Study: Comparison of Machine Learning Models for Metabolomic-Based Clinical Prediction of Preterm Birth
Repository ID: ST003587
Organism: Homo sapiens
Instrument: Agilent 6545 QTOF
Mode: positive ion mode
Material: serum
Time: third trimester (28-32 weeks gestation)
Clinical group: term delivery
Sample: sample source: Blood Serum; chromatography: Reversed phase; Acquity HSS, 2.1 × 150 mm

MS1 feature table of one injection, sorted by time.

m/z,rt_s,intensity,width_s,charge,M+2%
262.084,158,2.9e2,4,-,-
134.118,158,3.4e2,5,-,-
90.028,159,9.6e2,6,-,-
221.126,159,4.4e2,4,-,-
203.053,159,8.8e2,5,-,-
184.028,160,6.5e2,5,-,-
158.118,160,5.1e2,5,-,-
100.998,160,5.0e2,121,-,-
78.520,160,3.6e2,3,-,-
173.081,160,6.9e2,5,-,-
159.065,160,3.5e2,4,-,-
90.976,161,4.7e2,48,-,-
204.123,161,5.4e2,4,-,-
106.042,162,5.3e2,7,-,-
943.988,162,4.4e2,47,-,-
211.058,162,3.1e2,3,-,-
326.243,162,2.9e2,5,-,-
285.178,162,1.3e3,5,-,-
114.092,162,8.8e2,7,-,-
212.035,162,7.4e2,4,-,-
190.143,162,4.1e2,6,-,-
216.055,162,3.7e2,4,-,-
133.105,163,8.1e2,9,-,-
125.071,163,7.8e2,5,-,-
114.965,163,3.0e2,3,-,-
180.102,164,3.7e2,4,-,-
170.080,164,3.1e2,4,-,-
107.966,165,3.0e2,6,-,-
186.074,165,6.9e2,3,-,-
135.946,165,5.1e2,136,-,-
98.984,165,3.2e2,7,-,-
120.981,165,2.7e2,3,-,-
217.104,165,5.2e2,5,-,-
99.003,166,1.2e3,146,-,-
187.094,166,5.9e2,6,-,-
70.513,166,3.3e2,3,-,-
91.006,166,3.0e2,5,-,-
171.063,166,2.6e2,3,-,-
334.173,167,8.0e2,5,-,-
205.045,167,5.5e2,5,-,-
194.117,167,3.6e2,20,-,-
291.140,167,2.8e2,3,-,-
164.069,168,6.2e2,6,-,-
120.531,168,3.4e2,2,-,-
88.952,168,3.0e2,3,-,-
137.019,168,3.0e2,7,-,-
56.965,168,3.0e2,2,-,-
168.063,169,1.4e3,4,-,-
299.159,169,8.6e2,4,-,-
307.162,169,7.0e2,4,-,-
320.157,169,7.2e2,5,-,-
63.003,169,5.0e2,40,-,-
240.084,169,3.9e2,5,-,-
205.094,169,3.7e2,2,-,-
224.127,170,3.6e2,7,-,-
198.113,170,5.1e2,4,-,-
176.070,170,4.0e2,4,-,-
203.114,171,3.6e2,4,-,-
207.088,171,9.1e2,4,-,-
147.053,172,1.1e3,4,-,-
185.078,172,1.1e3,7,-,-
224.090,172,5.8e2,5,-,-
182.079,172,3.6e2,4,-,-
437.312,172,2.7e2,2,-,-
171.063,173,1.4e3,4,-,-
217.087,173,3.3e2,3,-,-
215.089,173,7.0e2,4,-,-
97.968,173,2.7e2,3,-,-
208.095,173,3.6e2,2,-,-
214.918,173,3.0e2,8,-,-
244.154,174,6.6e2,3,-,-
289.125,174,3.8e2,5,-,-
319.137,174,3.6e2,3,-,-
123.092,174,1.0e3,26,-,-
200.071,174,8.0e2,4,-,-
91.007,174,3.4e2,3,-,-
100.024,175,2.7e2,2,-,-
56.964,175,2.9e2,3,-,-
302.147,175,8.3e2,3,-,-
107.966,175,3.3e2,2,-,-
105.935,175,3.2e2,7,-,-
290.159,176,4.0e2,3,-,-
243.083,176,1.2e3,6,-,-
209.079,176,7.6e2,4,-,-
198.074,177,3.1e2,3,-,-
279.074,177,1.2e3,3,-,-
117.039,177,8.7e2,3,-,-
194.079,177,4.8e2,3,-,-
82.021,177,4.8e2,71,-,-
164.068,177,1.3e3,4,-,-
88.952,177,3.2e2,6,-,-
178.122,178,4.5e2,24,-,-
219.054,178,8.6e2,3,-,-
107.541,178,4.6e2,4,-,-
116.070,179,1.5e3,4,-,-
125.107,179,1.2e3,4,-,-
220.118,179,7.9e2,4,-,-
134.118,179,2.8e2,2,-,-
273.094,179,9.0e2,5,-,-
122.097,179,4.2e2,16,-,-
181.048,179,3.8e2,3,-,-
395.178,179,3.6e2,3,-,-
108.080,179,3.0e2,4,-,-
183.063,179,7.9e2,5,-,-
242.100,180,1.0e3,4,-,-
155.068,180,4.8e2,8,-,-
231.084,180,8.3e2,4,-,-
437.311,180,6.6e2,4,-,-
176.068,180,3.1e2,3,-,-
192.026,181,4.0e2,2,-,-
943.987,181,3.0e2,9,-,-
305.120,181,9.3e2,5,-,-
180.063,181,4.5e2,7,-,-
94.504,181,3.3e2,6,-,-
185.042,181,1.2e3,3,-,-
245.099,181,1.0e3,4,-,-
213.073,181,3.5e2,5,-,-
289.125,182,5.1e2,6,-,-
100.112,182,5.1e2,33,-,-
226.105,183,6.6e2,5,-,-
173.078,183,3.2e2,6,-,-
120.980,183,2.8e2,3,-,-
249.160,183,6.8e2,6,-,-
214.917,183,2.8e2,2,-,-
257.099,184,7.7e2,9,-,-
107.966,184,3.4e2,4,-,-
181.072,184,1.5e3,3,-,-
167.068,184,1.2e3,3,-,-
183.072,184,4.7e2,3,-,-
287.110,184,3.7e2,7,-,-
182.079,184,3.1e2,3,-,-
171.099,185,1.4e3,3,-,-
185.079,185,8.4e2,6,-,-
105.934,185,2.9e2,4,-,-
176.073,185,1.2e3,5,-,-
376.232,185,4.8e2,3,-,-
215.089,185,4.3e2,7,-,-
91.006,185,3.7e2,20,-,-
201.073,186,1.5e3,6,-,-
169.097,186,3.7e2,3,-,-
194.118,186,3.6e2,17,-,-
259.115,186,3.7e2,14,-,-
144.102,186,3.5e2,3,-,-
244.191,187,2.8e2,2,-,-
110.059,187,2.9e2,4,-,-
109.041,187,3.3e2,3,-,-
115.964,188,3.9e2,28,-,-
263.080,188,5.4e2,3,-,-
129.554,188,4.4e2,3,-,-
107.541,188,1.1e3,4,-,-
105.935,188,3.4e2,3,-,-
199.058,189,4.8e2,5,-,-
111.968,189,3.5e2,11,-,-
224.090,189,8.5e2,5,-,-
332.206,189,3.5e2,3,-,-
178.123,190,3.8e2,7,-,-
87.028,190,5.0e2,5,-,-
173.080,190,3.2e2,4,-,-
471.230,190,3.0e2,2,-,-
227.139,191,7.9e2,5,-,-
195.110,191,5.4e2,3,-,-
287.109,191,5.4e2,6,-,-
242.100,191,4.0e2,4,-,-
176.128,192,4.9e2,6,-,-
943.988,192,3.1e2,13,-,-
185.128,192,1.0e3,3,-,-
319.162,193,1.2e3,16,-,-
119.960,193,5.6e2,33,-,-
146.118,193,5.0e2,4,-,-
88.952,193,3.8e2,10,-,-
168.100,193,3.3e2,4,-,-
380.253,194,4.1e2,2,-,-
105.934,194,3.5e2,6,-,-
107.966,194,3.5e2,11,-,-
208.094,194,1.0e3,9,-,-
268.115,195,1.3e3,4,-,-
215.089,195,1.1e3,4,-,-
306.150,195,7.6e2,10,-,-
70.513,195,3.6e2,14,-,-
237.084,195,6.1e2,3,-,-
122.097,195,2.8e2,4,-,-
322.063,195,3.7e2,1,-,-
165.112,196,5.7e2,3,-,-
183.100,196,3.7e2,2,-,-
257.099,196,1.3e3,5,-,-
303.140,196,9.2e2,7,-,-
211.094,196,9.1e2,16,-,-
140.106,196,7.6e2,4,-,-
395.177,196,4.9e2,6,-,-
164.068,196,3.7e2,6,-,-
175.034,196,3.5e2,1,-,-
404.214,197,1.6e3,3,1,-
185.114,197,9.2e2,3,-,-
323.156,197,8.7e2,10,-,-
220.146,197,6.2e2,4,-,-
69.515,197,6.0e2,69,-,-
244.128,197,4.3e2,2,-,-
335.156,197,3.6e2,5,-,-
199.058,197,6.1e2,7,-,-
283.165,197,5.7e2,10,-,-
189.075,197,8.3e2,3,-,-
214.917,197,3.5e2,7,-,-
196.095,198,3.6e2,6,-,-
250.105,198,7.5e2,4,-,-
209.078,199,1.0e3,6,-,-
191.092,199,3.9e2,2,-,-
243.120,199,3.8e2,6,-,-
287.109,199,3.9e2,3,-,-
187.076,199,3.4e2,2,-,-
61.508,200,6.6e2,167,-,-
582.298,200,5.6e2,5,-,-
89.940,200,3.4e2,3,-,-
225.073,200,1.0e3,5,-,-
173.080,200,3.0e2,2,-,-
195.074,201,1.5e3,3,-,-
183.063,201,1.3e3,4,-,-
182.079,201,1.0e3,3,-,-
271.115,201,3.1e2,6,-,-
542.293,201,6.1e2,3,-,-
171.063,201,3.5e2,7,-,-
127.074,202,1.3e3,4,-,-
247.048,202,7.1e2,4,-,-
191.029,202,3.6e2,2,-,-
89.530,202,2.6e2,2,-,-
207.060,202,1.4e3,3,-,-
171.099,202,5.5e2,3,-,-
351.151,202,5.5e2,5,-,-
267.131,202,4.2e2,3,-,-
506.245,202,3.4e2,8,-,-
275.109,202,2.9e2,4,-,-
367.149,202,1.1e3,7,-,-
277.116,202,4.2e2,7,-,-
56.964,202,3.4e2,8,-,-
163.034,203,6.3e2,3,-,-
202.107,203,5.0e2,3,-,-
334.173,203,3.7e2,2,-,-
485.357,203,1.5e3,3,1,-
184.097,203,1.0e3,3,-,-
215.089,203,6.2e2,4,-,-
225.108,203,4.6e2,4,-,-
107.966,203,3.6e2,3,-,-
445.241,203,3.3e2,3,-,-
105.934,203,3.1e2,4,-,-
170.081,203,2.8e2,1,-,-
367.182,203,8.2e2,6,-,-
437.311,203,3.6e2,3,-,-
142.976,203,2.7e2,3,-,-
89.940,204,3.5e2,5,-,-
194.118,204,2.9e2,4,-,-
299.160,204,5.8e2,3,-,-
178.084,204,1.6e3,6,-,-
239.148,204,1.4e3,3,-,-
321.141,204,9.4e2,3,-,-
223.108,204,7.3e2,3,-,-
256.174,204,4.1e2,2,-,-
249.157,204,4.1e2,2,-,-
111.968,204,3.0e2,2,-,-
287.108,204,2.9e2,3,-,-
187.088,205,1.5e3,3,-,-
225.122,205,5.0e2,2,-,-
120.080,205,3.5e2,2,-,-
139.051,205,5.4e2,3,-,-
323.100,205,4.3e2,2,-,-
271.115,205,3.6e2,2,-,-
287.110,205,3.3e2,6,-,-
219.053,206,1.1e3,4,-,-
87.028,206,6.5e2,4,-,-
89.060,206,4.0e2,3,-,-
70.513,206,3.4e2,8,-,-
223.144,206,2.9e2,2,-,-
107.541,206,7.1e2,4,-,-
548.379,206,3.1e2,5,-,-
173.018,207,5.1e2,3,-,-
73.065,207,4.5e2,2,-,-
111.044,207,3.7e2,3,-,-
117.102,207,6.6e2,4,-,-
180.063,207,5.2e2,6,-,-
200.128,207,5.5e2,3,-,-
214.917,207,3.2e2,3,-,-
203.054,208,1.4e3,4,-,-
441.332,208,1.0e3,3,-,-
267.133,208,5.2e2,4,-,-
63.003,208,4.5e2,31,-,-
295.157,208,3.9e2,2,-,-
478.251,208,1.3e3,3,-,-
542.294,208,1.3e3,2,1,-
275.109,208,1.1e3,5,-,-
379.183,208,9.9e2,3,-,-
302.147,208,5.7e2,2,-,-
142.064,208,4.8e2,3,-,-
117.057,208,4.3e2,4,-,-
693.366,208,4.0e2,1,-,-
346.173,208,3.2e2,3,-,-
130.065,208,1.3e3,4,-,-
249.060,208,1.2e3,4,-,-
160.076,208,6.9e2,3,-,-
270.095,208,5.4e2,3,-,-
142.539,208,5.2e2,3,-,-
115.054,208,3.3e2,2,-,-
306.039,208,3.1e2,3,-,-
323.157,208,2.7e2,2,-,-
390.199,209,1.5e3,3,-,-
143.072,209,8.6e2,3,-,-
431.225,209,6.5e2,2,-,-
409.188,209,6.2e2,3,-,-
335.090,209,4.1e2,3,-,-
395.236,209,3.7e2,7,-,-
91.054,209,3.4e2,1,-,-
289.049,209,5.7e2,4,-,-
301.125,209,1.5e3,4,-,-
515.283,209,6.5e2,2,-,-
238.107,209,4.9e2,4,-,-
394.233,210,1.4e3,12,-,-
464.235,210,4.8e2,3,-,-
256.115,210,4.4e2,3,-,-
299.114,210,3.3e2,2,-,-
200.090,210,6.1e2,5,-,-
289.125,211,5.9e2,8,-,-
89.940,211,2.9e2,4,-,-
185.114,211,1.0e3,3,-,-
172.052,211,5.2e2,3,-,-
193.084,212,8.6e2,5,-,-
100.112,212,3.3e2,9,-,-
259.115,212,3.2e2,3,-,-
281.112,212,9.9e2,3,-,-
269.099,212,4.9e2,14,-,-
295.114,212,3.1e2,2,-,-
217.098,212,1.3e3,3,-,-
236.127,212,1.1e3,3,-,-
237.159,212,1.0e3,3,-,-
166.084,213,1.6e3,4,-,-
445.241,213,1.3e3,4,1,-
233.063,213,4.9e2,3,-,-
272.149,213,6.6e2,3,-,-
224.592,213,3.7e2,6,-,-
397.305,213,3.7e2,2,-,-
199.058,213,7.5e2,7,-,-
231.169,213,6.9e2,4,-,-
189.123,213,3.9e2,2,-,-
321.150,213,3.3e2,7,-,-
325.125,214,3.3e2,2,-,-
388.183,214,3.1e2,2,-,-
506.245,214,1.4e3,3,-,-
271.115,214,1.0e3,4,-,-
197.128,214,7.6e2,4,-,-
126.039,214,4.9e2,3,-,-
337.172,214,4.8e2,5,-,-
291.132,214,3.5e2,1,-,-
693.366,214,3.0e2,2,-,-
305.096,215,1.0e3,2,-,-
167.067,215,9.1e2,4,-,-
131.036,215,8.1e2,4,-,-
327.078,215,8.1e2,2,-,-
261.064,215,7.2e2,4,-,-
150.043,215,6.8e2,2,-,-
226.016,215,6.5e2,3,-,-
96.520,215,5.4e2,3,-,-
113.060,215,1.5e3,4,-,-
187.028,215,1.2e3,3,-,-
187.096,215,9.0e2,4,-,-
448.240,215,6.0e2,4,-,-
617.313,215,5.2e2,6,-,-
193.045,215,4.6e2,3,-,-
582.297,215,4.4e2,2,-,-
145.178,215,3.7e2,3,-,-
299.079,215,3.6e2,1,-,-
97.991,215,2.8e2,3,-,-
543.282,215,8.0e2,5,-,-
56.964,215,3.9e2,13,-,-
106.027,215,3.9e2,2,-,-
103.089,216,1.1e3,4,-,-
121.088,216,7.5e2,3,-,-
418.228,216,1.3e3,6,-,-
184.169,216,1.2e3,3,-,-
209.128,216,8.9e2,3,-,-
410.227,216,7.8e2,7,-,-
128.107,216,4.4e2,4,-,-
168.100,216,8.3e2,3,-,-
433.212,216,3.6e2,3,-,-
238.105,216,2.8e2,2,-,-
245.099,217,8.4e2,4,-,-
182.081,217,5.7e2,5,-,-
126.091,217,3.0e2,3,-,-
158.118,217,7.3e2,6,-,-
221.078,217,3.5e2,10,-,-
132.101,217,1.1e3,4,-,-
89.008,217,4.5e2,4,-,-
219.110,218,1.2e3,3,-,-
275.136,218,6.6e2,12,-,-
259.151,218,6.1e2,4,-,-
91.006,218,3.8e2,14,-,-
194.079,218,3.4e2,5,-,-
100.998,218,3.2e2,10,-,-
217.103,218,4.2e2,3,-,-
374.203,218,3.1e2,2,-,-
478.251,219,1.4e3,5,1,-
189.123,219,5.5e2,3,-,-
437.225,220,4.9e2,3,-,-
107.966,220,3.6e2,11,-,-
198.044,220,8.9e2,3,-,-
